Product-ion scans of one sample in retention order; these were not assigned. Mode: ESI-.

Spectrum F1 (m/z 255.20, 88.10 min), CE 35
141.09 6
148.94 6
183.20 8
193.18 4
195.12 7
197.13 5
211.26 100
212.77 3
219.02 6
227.13 9
237.19 94
238.25 5
238.94 7
240.31 9

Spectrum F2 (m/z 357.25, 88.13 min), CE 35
203.13 2
229.20 4
243.08 4
263.38 2
271.09 3
285.16 4
297.35 4
299.26 8
313.31 3
315.19 3
321.29 3
323.31 5
339.36 100
341.26 11

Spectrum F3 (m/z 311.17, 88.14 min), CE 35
169.98 6
182.99 100
183.98 11
197.11 7
197.99 9
239.12 6
243.27 9
247.21 6
249.18 35
267.36 13
269.32 5
292.73 15
293.38 28
311.10 16

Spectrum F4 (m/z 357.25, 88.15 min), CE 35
323.06 2
341.35 100
343.38 4

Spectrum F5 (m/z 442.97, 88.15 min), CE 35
293.14 100
315.33 12
324.05 27
353.26 37
363.33 49
374.05 16
381.35 16
387.43 23
396.64 20
399.14 24
399.86 11
406.22 11
424.44 32
425.38 26

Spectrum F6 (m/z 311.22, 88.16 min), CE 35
141.16 3
182.98 100
184.05 17
196.96 8
197.94 5
211.97 3
239.45 6
243.27 9
247.15 6
249.15 40
267.23 16
283.37 4
293.26 53
311.27 12

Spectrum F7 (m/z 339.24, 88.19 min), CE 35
170.13 4
183.03 40
184.00 6
196.94 2
198.00 3
239.00 3
271.19 4
277.41 3
295.25 14
303.25 2
311.36 4
321.28 100
323.17 30
339.36 3

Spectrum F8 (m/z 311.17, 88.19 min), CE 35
169.90 2
183.01 100
183.92 16
196.99 4
198.10 5
212.16 4
239.26 9
243.28 7
247.16 8
249.31 21
267.33 10
275.37 3
293.26 52
311.16 12

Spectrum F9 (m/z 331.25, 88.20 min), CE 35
191.19 4
244.08 3
251.38 3
253.31 4
255.00 3
257.29 3
261.10 4
268.28 8
285.13 6
287.05 10
295.30 10
302.31 3
313.28 100
315.17 6

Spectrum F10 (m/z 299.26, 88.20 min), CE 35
123.08 4
199.25 5
202.07 6
213.29 4
237.23 16
239.24 3
253.34 47
255.19 56
256.21 10
261.88 5
263.27 28
281.12 100
281.85 6
283.07 8

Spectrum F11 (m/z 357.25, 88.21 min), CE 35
341.29 100
343.27 8

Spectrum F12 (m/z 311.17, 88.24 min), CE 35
169.90 6
183.00 100
184.03 15
197.10 11
198.05 8
238.96 4
243.32 4
247.22 8
248.59 4
249.36 24
253.09 3
267.24 12
293.26 51
311.22 21

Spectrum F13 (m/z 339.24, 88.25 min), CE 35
169.99 3
183.03 40
196.98 6
198.00 3
225.10 3
239.14 2
245.46 3
268.00 4
271.18 4
275.12 3
277.39 4
295.15 6
321.29 100
323.31 27

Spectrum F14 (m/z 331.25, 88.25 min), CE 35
169.05 3
197.04 7
207.02 4
235.12 4
251.27 19
253.40 14
257.22 4
268.34 7
269.47 8
287.04 6
295.03 12
301.95 5
303.03 4
313.19 100

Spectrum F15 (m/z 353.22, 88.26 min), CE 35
183.00 4
259.26 9
291.43 2
309.31 3
335.34 100
336.55 3
337.34 13

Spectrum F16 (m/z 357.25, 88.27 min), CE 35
341.29 100
342.26 3
343.21 8

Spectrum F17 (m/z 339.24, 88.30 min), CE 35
169.95 3
183.12 65
183.98 13
226.98 2
271.18 6
275.38 7
277.36 3
293.10 5
294.12 2
295.27 17
321.26 100
322.11 4
323.26 51
339.43 9

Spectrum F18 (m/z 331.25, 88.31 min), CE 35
167.96 4
185.12 3
226.97 4
236.95 2
251.44 8
257.33 6
268.61 7
269.24 5
285.10 11
287.07 9
294.05 4
296.22 3
313.30 100
315.26 6

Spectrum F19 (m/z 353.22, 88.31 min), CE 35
182.86 2
196.96 2
259.30 12
277.42 2
317.29 3
335.25 100
336.47 6
337.37 21

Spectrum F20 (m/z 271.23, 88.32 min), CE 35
112.98 3
123.23 4
151.05 11
197.18 4
211.15 3
225.25 44
227.13 35
229.03 7
235.19 5
241.33 4
243.28 11
251.44 9
253.19 100
255.32 3

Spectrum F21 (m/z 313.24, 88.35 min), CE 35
185.00 12
185.99 6
197.24 31
199.15 20
235.35 5
241.24 5
249.09 8
251.23 33
253.25 37
257.13 5
267.32 14
269.10 15
283.09 6
295.18 100

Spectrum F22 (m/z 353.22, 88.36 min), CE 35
171.15 3
182.96 3
217.30 3
259.22 4
281.36 2
307.19 6
309.29 3
314.91 3
335.34 100
336.45 3
337.33 20

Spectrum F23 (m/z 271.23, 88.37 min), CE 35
87.02 2
137.00 2
191.18 2
197.30 4
204.11 2
209.16 14
211.17 9
225.39 26
227.24 53
229.00 3
253.16 100
255.19 29
256.07 2

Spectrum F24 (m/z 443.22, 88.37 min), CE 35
271.32 9
277.00 13
293.00 100
353.40 48
355.33 10
374.16 9
385.15 11
387.41 45
389.34 27
397.28 31
398.55 12
407.38 28
408.17 12
425.34 56

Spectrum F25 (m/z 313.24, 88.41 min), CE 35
184.92 15
197.18 20
209.30 11
235.34 8
249.21 14
251.27 27
253.22 28
267.28 19
269.27 27
277.17 8
284.94 7
295.14 100
296.74 9
313.37 7

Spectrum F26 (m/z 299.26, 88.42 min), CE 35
183.61 10
197.00 8
199.17 7
237.40 8
239.23 11
240.98 17
253.29 34
254.36 16
255.27 42
256.22 9
263.87 21
267.11 10
281.27 100
283.09 31

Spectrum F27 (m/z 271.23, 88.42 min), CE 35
167.19 3
177.21 3
197.16 4
207.06 5
209.14 8
225.30 32
227.08 36
229.46 3
235.13 15
242.26 5
242.94 10
244.01 3
253.15 100
255.25 5

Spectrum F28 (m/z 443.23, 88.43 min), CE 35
243.10 22
253.09 18
293.08 100
335.40 27
353.30 57
355.33 26
363.37 18
387.29 89
397.06 45
399.54 27
407.18 19
424.45 63
425.32 88
426.17 24

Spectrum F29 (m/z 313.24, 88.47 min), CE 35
185.01 16
197.29 18
199.16 8
211.27 6
213.25 8
239.42 7
249.28 6
251.44 34
253.26 21
267.44 6
269.21 28
277.18 6
295.28 100
297.29 9

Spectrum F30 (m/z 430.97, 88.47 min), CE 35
168.96 100
220.98 20
281.22 72
311.32 20
339.59 49
340.31 24
341.25 27
342.33 51
369.61 22
385.35 47
386.63 21
393.96 27
399.37 22
413.49 83

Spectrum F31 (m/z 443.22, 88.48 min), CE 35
277.19 29
283.17 20
292.97 100
337.42 20
353.24 95
370.72 29
381.37 23
383.35 31
387.26 71
388.84 25
389.64 28
397.35 34
398.88 39
425.34 96

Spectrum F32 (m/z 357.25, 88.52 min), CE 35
173.12 3
214.94 3
255.35 6
263.45 4
269.30 3
283.34 3
285.21 3
297.23 3
299.35 5
311.45 4
313.01 3
323.35 8
339.22 100
341.34 23

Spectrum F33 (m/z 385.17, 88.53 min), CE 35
305.32 100
306.45 2
338.65 3
341.27 4
348.83 2
367.15 12
368.24 2

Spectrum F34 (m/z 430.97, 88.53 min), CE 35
169.06 100
202.07 44
264.32 25
291.42 25
341.23 54
343.25 32
370.11 83
376.38 31
385.24 52
386.85 28
394.70 81
412.26 68
413.24 99
414.30 26

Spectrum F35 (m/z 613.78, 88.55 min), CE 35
220.77 30
319.15 28
341.28 46
455.21 54
465.53 38
485.37 41
528.90 39
569.43 64
576.29 72
577.16 49
577.95 54
595.27 48
596.43 100
605.09 31

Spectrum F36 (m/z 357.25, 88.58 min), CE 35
185.16 3
215.16 4
229.17 4
257.33 5
263.44 3
271.21 6
285.33 6
297.25 5
299.24 4
313.27 6
321.27 4
323.25 4
339.30 100
341.35 15

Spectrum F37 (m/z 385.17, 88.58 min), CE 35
305.22 100
341.37 3
367.21 11

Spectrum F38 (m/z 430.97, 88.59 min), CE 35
159.89 47
168.99 56
231.09 29
281.01 56
339.37 31
340.36 41
341.36 100
358.56 53
373.72 28
387.02 24
394.07 30
395.02 48
403.10 31
413.31 100

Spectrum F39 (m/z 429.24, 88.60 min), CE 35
299.16 12
325.43 15
339.52 34
341.35 77
343.35 29
355.73 19
369.36 13
371.25 15
382.43 21
383.25 100
384.49 23
386.12 20
411.24 90
413.29 17

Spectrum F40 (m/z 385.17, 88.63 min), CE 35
305.28 100
306.31 3
367.29 8

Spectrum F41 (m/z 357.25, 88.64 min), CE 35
187.17 3
229.18 3
241.28 3
257.30 3
283.20 4
285.35 3
297.31 3
299.47 5
311.40 3
313.37 3
323.24 4
325.40 4
339.33 100
341.37 14

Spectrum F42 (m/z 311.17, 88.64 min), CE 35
169.94 8
182.94 100
184.02 14
197.09 11
198.10 2
212.07 3
243.29 4
247.24 5
249.31 33
267.14 10
293.33 48
311.24 14

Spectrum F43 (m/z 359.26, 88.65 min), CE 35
315.06 3
341.29 100
342.11 2
343.22 5

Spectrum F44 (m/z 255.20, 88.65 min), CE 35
92.94 2
181.07 3
183.22 12
193.20 2
195.16 6
211.16 100
219.03 7
225.50 2
227.00 2
237.20 66
240.05 3

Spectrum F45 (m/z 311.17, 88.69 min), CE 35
112.94 3
169.93 4
183.03 100
184.00 21
197.07 10
197.99 5
225.08 9
238.99 4
247.32 11
249.31 31
253.23 3
267.30 30
293.20 44
311.22 9

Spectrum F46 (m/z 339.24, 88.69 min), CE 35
170.04 4
183.03 65
183.94 11
197.19 9
239.26 5
261.27 4
277.28 3
295.32 18
297.58 3
303.35 5
311.29 6
318.80 4
321.26 100
323.37 28

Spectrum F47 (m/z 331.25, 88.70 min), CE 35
117.09 4
155.13 3
197.36 3
251.47 12
253.23 4
268.27 5
269.11 9
271.29 2
285.15 4
287.30 8
295.22 4
301.33 4
311.20 3
313.35 100

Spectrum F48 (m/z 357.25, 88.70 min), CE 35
315.14 4
341.33 100
342.27 3
343.41 4

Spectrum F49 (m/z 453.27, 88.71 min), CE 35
200.87 5
279.27 3
391.33 3
407.34 100
415.05 3
417.33 4
421.39 2
435.14 18

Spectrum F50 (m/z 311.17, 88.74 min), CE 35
169.97 6
182.95 100
184.05 20
197.04 10
198.03 7
239.23 4
247.22 8
249.30 22
266.72 5
267.42 9
292.64 11
293.31 41
295.10 4
311.24 8

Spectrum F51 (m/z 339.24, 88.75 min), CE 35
183.07 65
184.22 4
197.04 9
225.51 5
245.30 7
271.28 7
277.36 6
294.85 13
295.46 9
311.10 3
321.29 100
322.10 7
323.32 49
339.36 5

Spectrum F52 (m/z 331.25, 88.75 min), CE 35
201.07 3
241.23 6
251.22 20
253.48 5
257.36 3
268.32 4
269.36 8
271.23 8
277.05 7
285.00 7
287.68 7
295.40 8
303.20 4
313.31 100

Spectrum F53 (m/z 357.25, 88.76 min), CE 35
341.27 100
343.21 3

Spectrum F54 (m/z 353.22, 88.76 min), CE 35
183.10 3
255.09 2
259.19 7
269.33 2
281.37 3
300.96 2
307.02 4
309.13 10
311.16 4
317.28 3
325.18 5
335.26 100
336.50 5
337.32 14

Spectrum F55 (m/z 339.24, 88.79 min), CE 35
183.05 47
183.98 6
198.17 2
226.68 3
239.25 6
271.31 4
275.32 6
276.11 3
293.46 3
295.15 14
296.37 2
303.29 2
321.33 100
323.29 40

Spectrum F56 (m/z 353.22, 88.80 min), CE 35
183.38 2
259.19 10
277.37 4
283.40 2
307.14 2
309.08 4
311.17 4
317.50 3
325.58 2
335.28 100
336.23 4
337.35 18

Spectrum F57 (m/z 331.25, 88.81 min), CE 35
182.87 3
251.32 10
259.03 11
267.34 4
268.86 12
271.09 5
284.99 23
287.19 3
288.50 5
293.56 3
295.26 12
301.47 3
313.24 100
315.22 7

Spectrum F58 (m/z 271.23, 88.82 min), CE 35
93.08 5
138.91 5
151.18 5
187.11 11
203.09 10
209.27 6
211.22 14
225.34 73
227.20 53
235.00 19
241.20 5
251.31 15
253.26 100
255.41 8

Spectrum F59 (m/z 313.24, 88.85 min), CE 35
128.79 6
183.22 10
185.06 16
233.07 5
237.22 7
249.31 10
251.26 68
253.19 67
267.32 26
269.36 45
277.27 5
294.66 11
295.36 100
297.17 14

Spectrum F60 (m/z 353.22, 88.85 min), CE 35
184.06 3
259.36 6
283.19 2
307.08 3
309.39 3
335.34 100
337.29 13

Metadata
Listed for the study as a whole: food metagenome, blank sample
Instrument: LTQ-FT (Thermo Fisher Scientific)
Sample: organism: food metagenome; food: Lactic acid bacteria beverages
Data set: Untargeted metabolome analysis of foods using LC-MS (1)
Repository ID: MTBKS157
